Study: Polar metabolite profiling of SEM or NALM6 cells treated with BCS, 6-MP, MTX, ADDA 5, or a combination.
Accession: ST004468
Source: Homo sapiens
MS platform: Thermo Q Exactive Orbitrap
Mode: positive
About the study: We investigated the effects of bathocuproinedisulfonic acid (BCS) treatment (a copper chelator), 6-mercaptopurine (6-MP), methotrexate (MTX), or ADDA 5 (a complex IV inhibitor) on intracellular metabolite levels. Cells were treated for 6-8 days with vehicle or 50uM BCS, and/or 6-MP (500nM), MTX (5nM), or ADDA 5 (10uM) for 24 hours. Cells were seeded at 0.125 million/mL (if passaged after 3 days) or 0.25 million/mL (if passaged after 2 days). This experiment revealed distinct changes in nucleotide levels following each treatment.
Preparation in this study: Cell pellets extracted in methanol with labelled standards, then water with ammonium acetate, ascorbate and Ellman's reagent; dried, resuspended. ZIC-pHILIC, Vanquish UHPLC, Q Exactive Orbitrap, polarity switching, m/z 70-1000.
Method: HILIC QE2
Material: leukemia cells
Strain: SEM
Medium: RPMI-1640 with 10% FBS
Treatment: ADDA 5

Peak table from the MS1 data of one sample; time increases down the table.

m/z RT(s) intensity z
226.034 618 1.6e5 -
392.118 618 1.5e5 -
385.087 618 1.5e5 -
282.081 618 1.4e5 -
126.019 618 1.4e5 -
303.081 620 8.8e5 1
324.092 620 7.6e5 -
156.029 620 6.3e5 -
248.076 620 4.5e5 -
433.108 620 4.4e5 -
757.086 620 4.1e5 -
254.087 620 3.4e5 -
402.087 620 3.3e5 -
463.118 620 3.2e5 -
242.065 620 2.8e5 -
132.029 620 2.5e5 -
188.055 620 2.3e5 -
335.108 620 2.3e5 -
423.124 620 2.2e5 -
359.108 620 2.1e5 -
407.042 620 2.1e5 -
214.034 620 2.1e5 -
111.055 620 2.1e5 -
433.038 620 1.9e5 -
360.091 620 1.9e5 -
240.050 620 1.8e5 -
243.061 620 1.6e5 -
285.094 620 1.6e5 -
167.034 620 1.6e5 -
397.108 620 1.5e5 -
110.023 620 1.5e5 -
289.055 620 1.5e5 -
533.145 620 1.4e5 -
276.071 621 1.0e6 1
351.102 621 9.0e5 -
128.034 621 7.3e5 -
258.060 621 6.7e5 -
131.034 621 6.1e5 -
203.066 621 6.0e5 -
146.045 621 4.8e5 -
155.045 621 4.1e5 -
365.118 621 4.0e5 -
309.092 621 3.9e5 -
228.071 621 3.9e5 -
235.092 621 3.7e5 -
274.055 621 3.6e5 -
215.066 621 3.5e5 -
428.082 621 2.7e5 -
358.097 621 2.6e5 -
175.023 621 2.2e5 -
238.092 621 2.1e5 -
245.065 621 2.1e5 -
127.050 621 2.0e5 -
200.055 621 2.0e5 -
420.124 621 1.9e5 -
224.055 621 1.8e5 -
272.076 621 1.8e5 -
348.069 621 1.7e5 -
317.097 621 1.7e5 -
349.134 621 1.6e5 -
302.049 621 1.5e5 -
345.092 621 1.3e5 -
201.087 621 1.2e5 -
312.091 621 1.0e5 -
213.048 623 1.1e6 -
173.056 623 6.9e5 -
365.068 623 6.0e5 -
112.039 623 5.4e5 -
344.058 623 5.4e5 -
234.060 623 5.2e5 -
215.016 623 3.5e5 -
286.055 623 3.5e5 -
177.066 623 3.0e5 -
215.055 623 2.8e5 -
419.093 623 2.8e5 -
157.013 623 2.8e5 -
305.049 623 2.8e5 -
216.050 623 2.4e5 -
142.050 623 2.3e5 -
316.065 623 2.1e5 -
310.123 623 2.1e5 -
290.050 623 2.0e5 -
269.076 623 1.9e5 -
323.060 623 1.9e5 -
388.098 623 1.9e5 -
406.097 623 1.8e5 -
193.082 623 1.7e5 -
491.089 623 1.7e5 -
187.071 623 1.6e5 -
197.055 623 1.6e5 -
478.130 623 1.6e5 -
90.055 623 1.6e5 -
144.029 623 1.5e5 -
267.061 623 1.3e5 -
100.039 623 1.3e5 -
113.107 624 1.1e6 -
338.118 624 9.4e5 -
351.043 624 9.3e5 -
224.076 624 8.6e5 -
368.081 624 8.2e5 -
